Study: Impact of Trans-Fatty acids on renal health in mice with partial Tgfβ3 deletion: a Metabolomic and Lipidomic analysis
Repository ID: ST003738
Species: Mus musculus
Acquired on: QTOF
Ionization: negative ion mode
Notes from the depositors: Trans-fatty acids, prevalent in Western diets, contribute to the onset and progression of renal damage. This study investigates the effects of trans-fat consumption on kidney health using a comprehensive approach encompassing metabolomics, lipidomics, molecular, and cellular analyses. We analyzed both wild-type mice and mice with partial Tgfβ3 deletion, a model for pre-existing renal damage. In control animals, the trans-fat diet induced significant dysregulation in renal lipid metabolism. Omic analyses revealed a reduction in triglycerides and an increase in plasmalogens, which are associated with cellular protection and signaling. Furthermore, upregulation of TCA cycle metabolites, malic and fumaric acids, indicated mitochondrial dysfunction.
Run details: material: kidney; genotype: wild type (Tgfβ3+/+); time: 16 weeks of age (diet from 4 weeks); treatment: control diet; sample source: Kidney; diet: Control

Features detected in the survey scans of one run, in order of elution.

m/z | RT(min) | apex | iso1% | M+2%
485.275 | 9.44 | 2.3e3 | 51 | -
173.871 | 9.44 | 2.1e3 | - | -
242.944 | 9.44 | 1.9e3 | - | -
677.208 | 9.44 | 1.7e3 | 42 | -
381.233 | 9.44 | 1.4e3 | - | -
896.566 | 9.44 | 1.3e3 | 74 | 97
263.866 | 9.44 | 1.3e3 | - | -
585.321 | 9.44 | 1.2e3 | - | -
574.279 | 9.44 | 1.2e3 | - | -
895.946 | 9.44 | 1.2e3 | - | -
150.963 | 9.44 | 1.1e3 | - | -
92.902 | 9.44 | 1.1e3 | - | -
631.255 | 9.44 | 1.1e3 | - | -
61.989 | 9.44 | 1.0e3 | - | -
507.345 | 9.44 | 1.0e3 | - | -
420.843 | 9.46 | 1.9e3 | - | -
174.878 | 9.46 | 1.6e3 | - | -
514.276 | 9.46 | 1.5e3 | - | -
635.411 | 9.46 | 1.4e3 | 48 | -
122.931 | 9.46 | 1.3e3 | - | -
128.933 | 9.46 | 1.1e3 | - | -
218.869 | 9.48 | 2.3e3 | - | -
102.934 | 9.48 | 2.2e3 | - | -
554.223 | 9.48 | 1.5e3 | 36 | -
426.968 | 9.48 | 1.5e3 | - | -
437.815 | 9.49 | 1.4e3 | - | -
667.180 | 9.49 | 1.3e3 | - | -
553.271 | 9.49 | 1.2e3 | - | -
144.943 | 9.49 | 1.1e3 | - | -
307.856 | 9.51 | 3.6e3 | - | -
560.215 | 9.53 | 2.8e3 | - | -
159.982 | 9.53 | 1.8e3 | - | -
226.967 | 9.53 | 1.3e3 | - | -
995.939 | 9.54 | 2.0e3 | - | -
738.471 | 9.54 | 1.2e3 | - | -
546.190 | 9.56 | 1.9e3 | 37 | 90
104.929 | 9.56 | 1.1e3 | - | -
118.942 | 9.56 | 1.1e3 | - | -
114.949 | 9.56 | 1.0e3 | - | -
297.047 | 9.58 | 1.2e3 | - | -
164.930 | 9.59 | 1.5e3 | - | -
299.026 | 9.63 | 1.2e3 | - | -
202.929 | 9.64 | 1.0e3 | - | -
920.595 | 9.66 | 2.5e3 | 63 | 22
874.571 | 9.66 | 1.2e3 | - | -
874.582 | 9.68 | 1.3e3 | 46 | -
735.505 | 9.69 | 1.2e3 | - | -
420.847 | 9.76 | 1.4e3 | - | -
218.885 | 9.76 | 1.0e3 | - | -
756.076 | 9.78 | 2.0e3 | - | -
842.540 | 9.79 | 3.1e3 | - | -
805.522 | 9.81 | 1.0e3 | - | -
742.502 | 9.83 | 4.2e3 | 47 | 14
820.518 | 9.83 | 1.5e3 | 53 | 93
737.516 | 9.83 | 1.2e3 | - | -
433.967 | 9.84 | 1.1e3 | - | -
899.530 | 9.86 | 2.7e3 | 63 | -
859.498 | 9.86 | 2.5e3 | 46 | -
844.488 | 9.86 | 1.8e3 | 58 | -
861.514 | 9.86 | 1.8e3 | 62 | -
207.976 | 9.86 | 1.2e3 | - | -
794.516 | 9.86 | 1.1e3 | - | -
375.843 | 9.86 | 1.1e3 | - | -
355.987 | 9.89 | 1.6e3 | - | -
874.546 | 9.91 | 1.3e3 | 71 | -
910.578 | 9.93 | 1.1e3 | - | -
887.583 | 9.94 | 1.2e3 | - | -
262.912 | 9.94 | 1.2e3 | - | -
296.992 | 9.94 | 1.0e3 | - | -
917.539 | 9.98 | 3.0e3 | 56 | -
804.518 | 9.99 | 2.0e3 | - | -
760.493 | 9.99 | 1.6e3 | 59 | -
726.117 | 9.99 | 1.2e3 | - | -
607.421 | 10.01 | 1.8e3 | 37 | -
900.593 | 10.03 | 1.7e3 | 60 | -
1066.651 | 10.03 | 1.1e3 | 83 | -
255.011 | 10.04 | 3.8e3 | - | -
193.029 | 10.06 | 1.1e3 | - | -
236.949 | 10.08 | 1.1e3 | - | -
820.534 | 10.09 | 1.1e3 | - | -
570.260 | 10.13 | 1.3e3 | - | -
558.233 | 10.14 | 4.4e3 | 31 | 56
568.262 | 10.14 | 3.8e3 | - | -
523.339 | 10.14 | 1.5e3 | 39 | -
918.604 | 10.14 | 1.2e3 | - | -
745.048 | 10.14 | 1.1e3 | - | -
736.493 | 10.16 | 1.2e3 | - | -
858.588 | 10.16 | 1.2e3 | 61 | -
755.078 | 10.18 | 2.4e3 | - | -
255.942 | 10.18 | 1.2e3 | - | -
972.586 | 10.18 | 1.2e3 | 71 | -
744.048 | 10.19 | 1.9e3 | - | -
569.265 | 10.19 | 1.3e3 | - | -
762.508 | 10.21 | 1.8e3 | - | -
207.978 | 10.21 | 1.2e3 | - | -
902.551 | 10.23 | 1.8e3 | - | -
915.523 | 10.23 | 1.0e3 | - | -
814.105 | 10.26 | 1.5e3 | - | -
311.963 | 10.26 | 1.3e3 | - | -
263.867 | 10.26 | 1.1e3 | - | -
561.338 | 10.28 | 1.8e3 | 45 | -
580.263 | 10.28 | 1.5e3 | - | -
570.239 | 10.29 | 1.3e3 | - | -
1086.678 | 10.31 | 1.7e3 | 59 | -
225.916 | 10.33 | 1.6e3 | - | -
170.871 | 10.33 | 1.1e3 | - | -
901.545 | 10.34 | 3.0e3 | - | -
340.985 | 10.39 | 1.6e3 | - | -
738.509 | 10.41 | 1.8e3 | 45 | -
824.535 | 10.41 | 1.1e3 | - | -
681.495 | 10.41 | 1.0e3 | - | -
850.558 | 10.44 | 2.3e3 | - | -
283.008 | 10.44 | 1.0e3 | - | -
236.949 | 10.44 | 1.0e3 | - | -
467.917 | 10.46 | 1.1e3 | - | -
1047.937 | 10.48 | 1.1e3 | - | -
429.048 | 10.49 | 2.7e3 | - | -
161.894 | 10.53 | 1.6e3 | - | -
725.122 | 10.53 | 1.5e3 | - | -
403.048 | 10.53 | 1.2e3 | - | -
805.555 | 10.53 | 1.2e3 | - | -
357.027 | 10.54 | 2.2e3 | - | -
282.011 | 10.54 | 1.8e3 | - | -
801.136 | 10.54 | 1.3e3 | - | -
444.020 | 10.54 | 1.3e3 | - | -
812.526 | 10.54 | 1.2e3 | - | -
795.513 | 10.56 | 2.5e3 | - | -
1038.657 | 10.59 | 2.9e3 | 59 | 25
221.975 | 10.59 | 1.2e3 | - | -
1084.663 | 10.61 | 3.3e3 | 54 | -
786.502 | 10.61 | 2.1e3 | 60 | -
851.562 | 10.61 | 1.2e3 | - | -
129.976 | 10.61 | 1.2e3 | - | -
577.085 | 10.63 | 1.5e3 | - | -
752.487 | 10.64 | 2.4e3 | 48 | -
1225.742 | 10.66 | 2.6e3 | 73 | 29
1271.747 | 10.66 | 1.5e3 | 78 | 38
800.137 | 10.66 | 1.5e3 | - | -
255.943 | 10.66 | 1.3e3 | - | -
207.976 | 10.66 | 1.1e3 | - | -
182.897 | 10.66 | 1.0e3 | - | -
430.007 | 10.68 | 2.4e3 | - | -
843.545 | 10.69 | 1.7e3 | - | -
289.907 | 10.69 | 1.0e3 | - | -
812.541 | 10.73 | 1.8e3 | - | -
820.064 | 10.74 | 1.8e3 | - | -
746.046 | 10.76 | 1.4e3 | - | -
778.565 | 10.76 | 1.4e3 | - | -
758.533 | 10.76 | 1.2e3 | - | -
211.021 | 10.76 | 1.0e3 | - | -
356.030 | 10.78 | 3.3e3 | - | -
226.998 | 10.78 | 2.1e3 | - | -
903.560 | 10.78 | 1.6e3 | - | -
505.802 | 10.78 | 1.0e3 | - | -
719.534 | 10.79 | 3.7e3 | 44 | -
743.505 | 10.79 | 2.5e3 | - | -
376.951 | 10.79 | 1.4e3 | - | -
756.517 | 10.81 | 1.5e3 | 45 | -
523.989 | 10.81 | 1.4e3 | - | -
522.993 | 10.83 | 1.3e3 | - | -
288.936 | 10.84 | 1.2e3 | - | -
160.842 | 10.86 | 1.4e3 | - | -
402.976 | 10.86 | 1.1e3 | - | -
876.603 | 10.88 | 3.8e3 | 52 | -
840.537 | 10.88 | 1.9e3 | - | -
764.521 | 10.88 | 1.5e3 | - | -
990.598 | 10.88 | 1.1e3 | 76 | -
824.513 | 10.89 | 1.9e3 | 59 | -
180.917 | 10.89 | 1.7e3 | - | -
742.544 | 10.91 | 3.0e3 | 54 | -
804.537 | 10.91 | 2.7e3 | 51 | -
799.140 | 10.91 | 2.0e3 | - | -
810.528 | 10.91 | 1.7e3 | 52 | -
784.478 | 10.91 | 1.3e3 | 56 | -
819.067 | 10.94 | 1.7e3 | - | -
503.066 | 10.96 | 2.1e3 | - | -
256.935 | 10.99 | 1.7e3 | - | -
330.953 | 11.01 | 2.0e3 | - | -
221.975 | 11.01 | 1.1e3 | - | -
188.948 | 11.01 | 1.0e3 | - | -
281.966 | 11.03 | 1.2e3 | - | -
804.070 | 11.03 | 1.0e3 | - | -
339.988 | 11.04 | 2.9e3 | - | -
844.568 | 11.04 | 2.7e3 | - | -
846.582 | 11.08 | 2.4e3 | 51 | -
866.547 | 11.09 | 4.2e3 | 56 | -
845.572 | 11.09 | 1.3e3 | - | -
940.568 | 11.09 | 1.1e3 | 76 | -
176.909 | 11.09 | 1.0e3 | - | -
846.500 | 11.11 | 2.7e3 | 49 | 72
1022.663 | 11.11 | 2.6e3 | 59 | -
886.580 | 11.11 | 2.1e3 | - | -
806.534 | 11.13 | 2.2e3 | 50 | -
651.104 | 11.13 | 1.4e3 | - | -
796.514 | 11.14 | 2.8e3 | - | -
822.530 | 11.14 | 1.5e3 | 50 | -
1136.655 | 11.14 | 1.2e3 | 56 | -
672.027 | 11.14 | 1.2e3 | - | -
828.537 | 11.16 | 1.4e3 | 43 | -
137.899 | 11.16 | 1.0e3 | - | -
